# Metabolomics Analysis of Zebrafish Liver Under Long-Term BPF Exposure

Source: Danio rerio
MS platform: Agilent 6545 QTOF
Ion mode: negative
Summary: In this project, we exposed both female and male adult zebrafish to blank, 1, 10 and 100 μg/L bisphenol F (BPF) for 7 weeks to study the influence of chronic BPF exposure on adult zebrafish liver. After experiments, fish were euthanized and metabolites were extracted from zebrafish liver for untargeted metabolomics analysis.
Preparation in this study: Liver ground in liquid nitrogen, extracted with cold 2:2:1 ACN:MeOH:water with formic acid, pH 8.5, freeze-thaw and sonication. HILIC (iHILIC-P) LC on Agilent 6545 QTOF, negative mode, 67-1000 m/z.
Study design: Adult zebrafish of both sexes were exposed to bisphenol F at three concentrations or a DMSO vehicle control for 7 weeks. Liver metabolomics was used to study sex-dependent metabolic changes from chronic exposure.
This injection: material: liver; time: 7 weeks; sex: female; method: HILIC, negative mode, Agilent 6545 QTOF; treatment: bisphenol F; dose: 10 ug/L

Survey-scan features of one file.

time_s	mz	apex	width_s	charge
191	462.2	5.9e2	10	-
193	90.0	7.0e2	18	-
194	375.1	8.0e2	17	-
194	400.1	5.4e2	22	-
196	218.1	1.3e4	21	1
196	392.1	1.5e3	23	1
196	437.2	9.7e2	15	-
201	117.0	4.6e2	28	-
202	73.0	7.5e2	25	-
202	237.1	6.6e2	99	-
202	143.1	5.4e2	17	-
203	169.0	7.4e2	13	-
203	127.0	7.1e2	22	-
203	87.0	4.9e2	16	-
204	177.0	1.7e3	21	-
206	145.0	1.6e3	22	-
207	143.1	5.9e2	12	-
207	157.1	5.1e2	6	-
212	160.1	8.7e2	26	-
216	87.0	5.0e2	17	-
216	157.1	4.7e2	52	-
217	152.0	2.6e4	26	1
217	326.0	1.0e3	22	-
222	89.0	1.4e3	9	-
224	166.1	2.8e3	135	-
226	229.0	7.4e2	20	-
226	143.1	5.3e2	12	-
228	149.0	1.7e3	33	-
229	344.0	1.4e3	21	-
229	171.0	7.3e2	80	-
230	227.0	1.9e3	20	-
230	111.0	7.3e2	20	-
231	129.0	2.7e3	20	-
231	99.0	1.8e3	17	-
231	113.0	9.8e2	24	-
232	164.1	3.9e3	16	1
232	173.0	1.9e3	17	-
232	254.0	8.7e2	16	-
232	356.1	8.0e2	13	-
232	365.0	5.1e2	13	-
232	347.0	5.0e2	11	-
234	71.0	4.8e2	18	-
235	191.0	1.7e3	22	-
235	190.0	5.0e2	29	-
236	317.0	4.9e2	8	-
240	169.1	1.1e3	19	-
243	178.1	8.1e3	10	1
243	162.1	1.0e3	11	-
244	116.1	3.1e3	10	-
245	384.2	7.8e2	7	-
248	130.1	1.3e4	7	1
248	267.1	9.1e3	9	1
248	135.0	6.3e3	9	1
249	470.2	6.1e2	9	-
251	160.1	2.1e3	11	-
251	158.1	1.7e3	10	-
251	202.1	1.4e3	11	-
251	264.1	1.0e3	11	-
251	144.1	9.3e2	12	-
251	204.1	7.5e2	11	-
253	126.0	6.5e2	7	-
256	320.1	3.5e3	13	1
258	317.0	1.8e3	23	-
258	446.1	8.0e2	11	-
259	537.7	5.7e2	7	-
261	346.1	1.3e3	16	-
266	376.9	5.7e2	17	-
267	299.0	3.3e3	20	-
267	91.0	2.5e3	20	-
268	301.0	4.6e2	18	-
269	343.1	2.2e3	7	1
271	125.0	7.7e4	22	1
271	128.0	1.4e4	6	1
271	315.0	2.5e3	3	-
272	126.0	1.5e3	21	-
272	80.0	1.4e3	23	-
273	144.0	1.2e3	6	-
274	189.0	1.6e4	7	1
274	146.0	3.2e3	7	-
274	138.0	7.8e2	6	-
274	203.0	6.9e2	5	-
275	179.1	4.1e3	6	-
275	187.1	1.3e3	7	-
275	150.0	7.5e2	9	-
275	300.0	5.5e2	5	-
276	148.0	2.0e3	6	1
276	194.9	7.3e2	6	-
276	151.0	5.6e2	9	-
278	91.0	4.0e3	85	1
278	203.1	2.0e3	8	-
279	252.9	3.5e3	10	-
280	332.9	6.5e2	9	-
280	302.0	6.4e2	11	-
281	80.9	1.2e4	8	-
281	78.9	1.1e4	8	-
281	254.9	3.6e3	9	1
281	330.9	5.4e2	9	-
282	270.9	4.0e3	11	1
282	140.9	1.9e3	8	-
282	142.9	1.6e3	8	-
